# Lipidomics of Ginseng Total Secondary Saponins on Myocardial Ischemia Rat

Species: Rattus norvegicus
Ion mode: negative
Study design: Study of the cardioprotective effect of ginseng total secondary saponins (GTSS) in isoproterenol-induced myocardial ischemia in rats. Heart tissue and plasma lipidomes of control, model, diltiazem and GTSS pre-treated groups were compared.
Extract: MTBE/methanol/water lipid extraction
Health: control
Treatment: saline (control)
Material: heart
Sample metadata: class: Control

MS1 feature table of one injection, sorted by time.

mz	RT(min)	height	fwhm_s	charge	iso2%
941.635	15.08	2.7e3	10	-	-
762.513	15.08	2.5e3	16	1	-
918.491	15.10	3.0e3	21	-	-
600.389	15.12	4.1e3	17	-	-
855.579	15.12	3.0e3	20	-	-
627.407	15.12	2.2e3	7	-	-
736.478	15.15	2.8e3	12	-	-
413.278	15.15	2.4e3	17	2	-
854.577	15.17	1.3e4	19	-	-
939.640	15.17	6.7e3	16	1	-
828.568	15.17	3.6e3	20	-	-
830.559	15.17	2.3e3	16	-	-
762.503	15.17	1.8e3	22	-	-
826.531	15.17	1.2e3	13	-	-
806.411	15.19	2.7e3	22	-	-
875.596	15.21	2.8e3	10	-	-
836.564	15.23	1.4e3	16	-	-
870.547	15.26	1.3e3	14	-	-
850.559	15.30	1.8e3	16	-	-
898.577	15.32	3.0e3	12	-	-
805.578	15.32	2.6e3	7	-	-
858.524	15.32	2.3e3	14	-	-
885.465	15.32	2.3e3	17	-	-
885.548	15.34	2.4e3	5	-	-
852.497	15.35	1.6e3	13	-	-
785.513	15.37	1.7e3	10	-	-
740.524	15.39	1.5e3	25	-	-
714.508	15.46	1.4e3	36	-	-
894.547	15.48	1.8e3	15	-	-
724.481	15.50	2.8e3	17	-	-
601.393	15.50	1.5e3	9	-	-
966.660	15.52	2.8e3	13	-	-
627.408	15.52	2.5e3	22	-	-
1185.734	15.52	1.9e3	17	-	-
762.514	15.54	4.6e3	8	-	-
725.509	15.54	3.4e3	43	-	-
830.561	15.54	2.7e3	16	-	-
791.489	15.55	4.9e3	24	-	-
858.527	15.55	1.1e3	16	-	-
939.641	15.57	5.4e3	21	1	-
836.565	15.57	1.7e3	11	-	-
762.504	15.57	1.5e3	12	-	-
723.477	15.59	4.2e3	11	-	-
855.581	15.59	2.5e3	21	-	-
905.577	15.59	1.5e3	7	-	-
805.409	15.61	6.8e3	19	1	-
828.568	15.61	4.3e3	11	-	-
804.745	15.61	1.6e3	7	-	-
763.516	15.61	1.4e3	17	-	-
918.494	15.63	3.2e3	16	-	-
849.563	15.63	2.6e3	20	-	-
828.553	15.65	1.2e4	23	1	-
742.498	15.65	3.3e3	21	-	-
413.278	15.65	1.9e3	19	-	-
792.492	15.66	2.5e3	15	-	-
875.597	15.66	2.5e3	16	-	-
678.500	15.66	1.5e3	10	-	-
736.479	15.68	3.5e3	21	-	-
600.390	15.68	3.4e3	24	-	-
602.387	15.72	1.4e3	14	-	-
790.581	15.74	2.0e3	20	-	-
724.491	15.74	7.0e2	10	-	-
885.551	15.81	1.8e3	16	-	-
828.578	15.81	1.5e3	11	-	-
784.510	15.85	3.4e3	31	-	-
858.526	15.88	2.1e3	25	-	-
815.505	15.90	2.8e3	13	-	-
834.527	15.94	3.7e3	12	-	-
836.560	15.96	1.5e3	14	-	-
740.522	15.97	1.6e3	9	-	-
898.578	16.01	2.2e3	22	-	-
627.409	16.05	2.8e3	9	-	-
894.547	16.05	1.3e3	19	-	-
717.478	16.10	1.5e3	20	-	-
418.293	16.10	1.3e3	13	-	-
830.562	16.14	1.5e3	21	-	-
741.496	16.16	1.0e4	25	-	-
854.579	16.16	7.7e3	22	-	-
791.490	16.16	4.1e3	25	-	-
836.566	16.16	1.6e3	4	-	-
610.418	16.16	1.5e3	8	-	-
600.390	16.17	3.8e3	26	-	-
805.580	16.17	1.8e3	23	-	-
806.412	16.19	2.2e3	16	-	-
941.637	16.21	1.3e3	7	-	-
736.480	16.23	3.7e3	23	-	-
966.662	16.23	2.2e3	16	-	-
792.494	16.23	1.7e3	16	-	-
713.653	16.23	8.8e2	12	-	-
762.514	16.25	2.5e3	16	-	-
829.558	16.27	5.0e3	24	-	-
413.279	16.27	1.5e3	19	-	-
742.499	16.28	2.1e3	23	-	-
723.477	16.28	1.9e3	20	-	-
805.410	16.30	4.5e3	22	-	-
939.643	16.30	4.1e3	22	1	-
828.570	16.32	2.5e3	25	-	-
738.507	16.32	1.6e3	8	-	-
836.567	16.34	1.1e3	7	-	-
678.501	16.36	1.7e3	10	-	-
790.583	16.37	1.6e3	22	-	-
852.498	16.43	1.8e3	17	-	-
810.526	16.48	2.0e3	10	-	-
898.580	16.48	2.0e3	17	-	-
815.505	16.48	1.6e3	7	-	-
743.542	16.50	1.6e3	28	-	-
836.564	16.50	1.3e3	14	-	-
885.467	16.54	1.9e3	19	-	-
950.675	16.56	4.9e3	12	-	-
803.565	16.57	8.5e2	4	-	-
748.521	16.59	1.9e3	14	-	-
418.293	16.67	1.4e3	27	-	-
736.480	16.72	3.4e3	24	-	-
762.514	16.76	2.1e3	10	-	-
939.643	16.78	4.2e3	24	1	-
725.509	16.78	3.6e3	14	-	-
716.474	16.79	6.7e3	27	-	-
805.410	16.79	4.5e3	27	-	-
836.565	16.79	1.5e3	17	-	-
829.559	16.81	4.4e3	27	-	-
918.495	16.81	2.3e3	4	-	-
790.582	16.81	1.5e3	11	-	-
677.497	16.83	3.4e3	31	-	-
828.570	16.85	2.9e3	9	-	-
742.499	16.85	2.6e3	14	-	-
855.583	16.85	2.2e3	10	-	-
792.494	16.85	2.0e3	33	-	-
723.477	16.85	1.5e3	25	-	-
740.524	16.85	7.2e2	12	-	-
918.496	16.92	1.6e3	12	-	-
830.561	16.92	1.5e3	8	-	-
854.595	16.94	3.5e3	23	-	-
966.663	16.94	2.4e3	12	-	-
885.468	16.98	1.5e3	12	-	-
828.554	16.99	8.5e3	27	-	-
600.390	16.99	3.4e3	32	-	-
806.414	17.05	1.9e3	32	-	-
762.514	17.07	1.8e3	15	-	-
834.528	17.10	1.8e3	5	-	-
905.579	17.14	2.0e3	4	-	-
885.467	17.27	2.0e3	12	-	-
802.562	17.34	1.8e3	20	-	-
715.471	17.36	1.5e4	213	-	-
940.647	17.36	2.8e3	12	-	-
828.570	17.36	2.0e3	50	-	-
966.662	17.38	2.0e3	12	-	-
784.510	17.39	1.7e3	4	-	-
804.578	17.43	1.5e3	8	-	-
806.414	17.54	2.2e3	21	-	-
791.490	17.58	5.0e3	75	-	-
836.566	17.63	1.0e3	16	-	-
742.499	17.65	2.4e3	34	-	-
806.413	17.76	2.3e3	11	-	-
966.663	17.76	1.7e3	15	-	-
941.640	17.76	1.4e3	9	-	-
418.293	17.80	1.7e3	16	-	-
854.596	17.80	1.5e3	12	-	-
834.528	17.80	1.1e3	8	-	-
849.564	17.90	1.7e3	16	-	-
610.419	17.90	1.2e3	8	-	-
627.409	17.92	2.0e3	8	-	-
966.664	17.98	1.5e3	9	-	-
792.495	18.03	2.0e3	12	-	-
742.539	18.07	1.2e3	5	-	-
854.598	18.09	1.3e3	15	-	-
905.579	18.12	2.0e3	45	-	-
717.527	18.18	2.0e3	9	-	-
918.497	18.21	1.9e3	25	-	-
836.564	18.21	1.3e3	17	-	-
736.480	18.27	3.7e3	32	-	-
418.293	18.32	1.4e3	22	-	-
762.513	18.38	1.9e3	21	-	-
790.540	18.38	1.9e3	8	-	-
828.570	18.56	1.7e3	16	-	-
792.494	18.67	1.8e3	22	-	-
918.495	18.71	1.6e3	12	-	-
966.663	18.76	2.2e3	12	-	-
413.279	18.78	1.0e3	8	-	-
905.579	18.87	1.5e3	11	-	-
747.519	18.94	1.5e3	10	-	-
836.564	18.98	9.6e2	21	-	-
828.570	19.02	1.9e3	7	-	-
806.414	19.02	1.9e3	12	-	-
905.578	19.09	1.6e3	8	-	-
418.293	19.16	1.4e3	87	-	-
918.495	19.25	1.6e3	12	-	-
940.648	19.31	2.4e3	34	-	-
762.515	19.31	1.7e3	5	-	-
828.570	19.60	1.7e3	26	-	-
940.647	19.64	1.9e3	9	-	-
806.413	19.67	1.6e3	28	-	-
762.512	19.71	1.5e3	5	-	-
737.484	19.82	2.0e3	8	-	-
849.565	19.85	1.5e3	16	-	-
725.510	19.87	3.1e3	63	-	-
904.575	20.06	3.3e3	11	-	-
413.279	20.07	1.1e3	5	-	-
855.583	20.11	2.4e3	7	-	-
762.514	20.22	1.7e3	19	-	-
610.420	20.35	1.7e3	13	-	-
